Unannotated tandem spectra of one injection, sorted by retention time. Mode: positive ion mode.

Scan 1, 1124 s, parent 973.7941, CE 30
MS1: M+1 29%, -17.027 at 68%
mz 115.999, int 904
mz 174.775, int 859
mz 303.004, int 825
mz 459.604, int 999
mz 723.016, int 769

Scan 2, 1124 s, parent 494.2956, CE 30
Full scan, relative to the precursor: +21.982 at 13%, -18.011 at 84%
mz 65.726, int 755
mz 69.513, int 861
mz 88.112, int 850
mz 102.128, int 999
mz 103.130, int 895
mz 138.561, int 881
mz 264.382, int 944

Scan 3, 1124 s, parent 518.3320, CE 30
mz 88.112, int 999
mz 117.014, int 239
mz 154.057, int 274
mz 308.993, int 252
mz 502.895, int 212

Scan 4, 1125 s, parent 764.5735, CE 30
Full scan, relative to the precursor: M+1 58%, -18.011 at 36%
mz 102.128, int 999
mz 110.842, int 54
mz 434.793, int 49
mz 462.363, int 66
mz 541.347, int 50

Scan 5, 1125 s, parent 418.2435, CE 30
mz 88.112, int 999
mz 102.128, int 449
mz 130.410, int 243
mz 141.192, int 226

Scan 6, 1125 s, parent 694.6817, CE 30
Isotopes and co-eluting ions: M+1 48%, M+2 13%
mz 88.112, int 999
mz 166.079, int 682
mz 209.175, int 786
mz 240.943, int 835
mz 325.941, int 847
mz 433.499, int 873

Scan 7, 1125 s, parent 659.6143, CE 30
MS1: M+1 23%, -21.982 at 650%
mz 89.060, int 71
mz 89.966, int 29
mz 133.085, int 54
mz 358.927, int 42
mz 405.655, int 36
mz 659.614, int 999

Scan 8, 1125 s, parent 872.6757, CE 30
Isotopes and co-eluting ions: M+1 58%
mz 95.085, int 586
mz 184.074, int 999
mz 195.972, int 578
mz 707.542, int 481

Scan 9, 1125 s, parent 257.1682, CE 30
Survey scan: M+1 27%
mz 58.846, int 159
mz 69.070, int 154
mz 70.485, int 129
mz 257.167, int 999

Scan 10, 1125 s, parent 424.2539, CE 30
mz 88.112, int 602
mz 89.060, int 999
mz 133.086, int 707
mz 138.940, int 476
mz 372.673, int 521
mz 414.882, int 573

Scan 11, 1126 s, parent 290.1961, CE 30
mz 127.099, int 392
mz 169.087, int 999
mz 187.979, int 550
mz 227.128, int 511

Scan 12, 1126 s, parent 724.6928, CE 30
mz 88.112, int 999
mz 89.115, int 302
mz 155.896, int 287
mz 236.949, int 287
mz 513.214, int 358

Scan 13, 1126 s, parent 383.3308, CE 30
mz 123.081, int 146
mz 156.999, int 139
mz 205.219, int 145
mz 233.848, int 141
mz 275.324, int 136
mz 383.331, int 999

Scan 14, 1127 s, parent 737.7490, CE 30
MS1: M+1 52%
mz 102.128, int 999
mz 184.073, int 288
mz 500.443, int 259
mz 711.782, int 269
mz 734.364, int 330

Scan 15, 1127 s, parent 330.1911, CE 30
mz 69.033, int 380
mz 88.112, int 999
mz 105.081, int 374
mz 220.194, int 460
mz 325.403, int 479

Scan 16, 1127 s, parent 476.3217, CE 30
mz 88.112, int 999
mz 102.127, int 669
mz 111.848, int 289
mz 117.902, int 305

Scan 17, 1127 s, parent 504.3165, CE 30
mz 59.060, int 288
mz 88.112, int 999
mz 100.788, int 216
mz 102.128, int 282

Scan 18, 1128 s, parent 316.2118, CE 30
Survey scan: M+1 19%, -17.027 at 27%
mz 62.599, int 419
mz 65.888, int 482
mz 80.297, int 417
mz 81.240, int 476
mz 105.388, int 487
mz 128.435, int 430
mz 160.592, int 421
mz 316.215, int 999

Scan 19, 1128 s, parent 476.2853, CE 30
mz 59.060, int 380
mz 74.096, int 341
mz 88.112, int 999
mz 102.127, int 514
mz 447.776, int 255

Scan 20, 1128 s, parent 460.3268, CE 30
mz 88.112, int 769
mz 102.128, int 480
mz 119.086, int 999
mz 159.064, int 936
mz 325.836, int 253
mz 383.313, int 534

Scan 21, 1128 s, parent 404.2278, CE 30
mz 59.060, int 226
mz 75.894, int 195
mz 88.112, int 999
mz 97.226, int 189
mz 121.619, int 206
mz 398.504, int 206

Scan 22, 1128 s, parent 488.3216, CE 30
mz 52.656, int 212
mz 88.112, int 999
mz 102.128, int 286
mz 104.456, int 216
mz 114.138, int 195
mz 147.770, int 215
mz 245.511, int 190

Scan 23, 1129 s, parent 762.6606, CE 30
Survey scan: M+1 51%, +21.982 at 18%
mz 184.073, int 974
mz 534.022, int 966
mz 557.288, int 999

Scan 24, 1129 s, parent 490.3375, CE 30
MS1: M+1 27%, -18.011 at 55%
mz 59.060, int 212
mz 88.112, int 999
mz 282.223, int 187
mz 359.753, int 168

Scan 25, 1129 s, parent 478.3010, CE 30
mz 88.112, int 999

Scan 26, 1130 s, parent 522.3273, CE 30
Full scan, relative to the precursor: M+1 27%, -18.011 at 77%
mz 88.112, int 999
mz 97.065, int 300
mz 102.128, int 470
mz 148.820, int 251
mz 236.276, int 279

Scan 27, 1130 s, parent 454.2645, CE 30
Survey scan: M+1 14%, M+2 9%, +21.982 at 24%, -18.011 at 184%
mz 88.112, int 999
mz 265.250, int 514
mz 372.117, int 591
mz 411.231, int 484
mz 422.346, int 468

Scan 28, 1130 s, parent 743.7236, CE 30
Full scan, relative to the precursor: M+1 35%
mz 85.037, int 964
mz 87.906, int 934
mz 105.028, int 907
mz 109.101, int 881
mz 133.072, int 883
mz 150.028, int 891
mz 170.146, int 894
mz 197.988, int 999
mz 242.020, int 883
mz 274.933, int 919
mz 387.161, int 888
mz 507.030, int 905
mz 688.566, int 874
mz 732.043, int 905

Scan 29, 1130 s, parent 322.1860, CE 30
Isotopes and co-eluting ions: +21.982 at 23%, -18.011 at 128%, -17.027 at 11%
mz 75.477, int 864
mz 78.732, int 885
mz 96.911, int 903
mz 148.655, int 999
mz 229.356, int 984

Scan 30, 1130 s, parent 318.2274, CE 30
mz 53.899, int 964
mz 80.059, int 999
mz 97.065, int 896
mz 113.060, int 976
mz 115.106, int 868
mz 229.190, int 856

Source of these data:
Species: Caenorhabditis elegans
Instrument: Thermo Orbitrap ID-X Tribrid
Material: whole worms (day 1 adults)
Genotype: osm-8(dr170) mutant
Time: day 1 adult
Medium: NGM plates with OP50, 51 mM NaCl
Method: positive mode lipidomics, C18
Sample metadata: sample source: C.Elegans tissue
Dataset: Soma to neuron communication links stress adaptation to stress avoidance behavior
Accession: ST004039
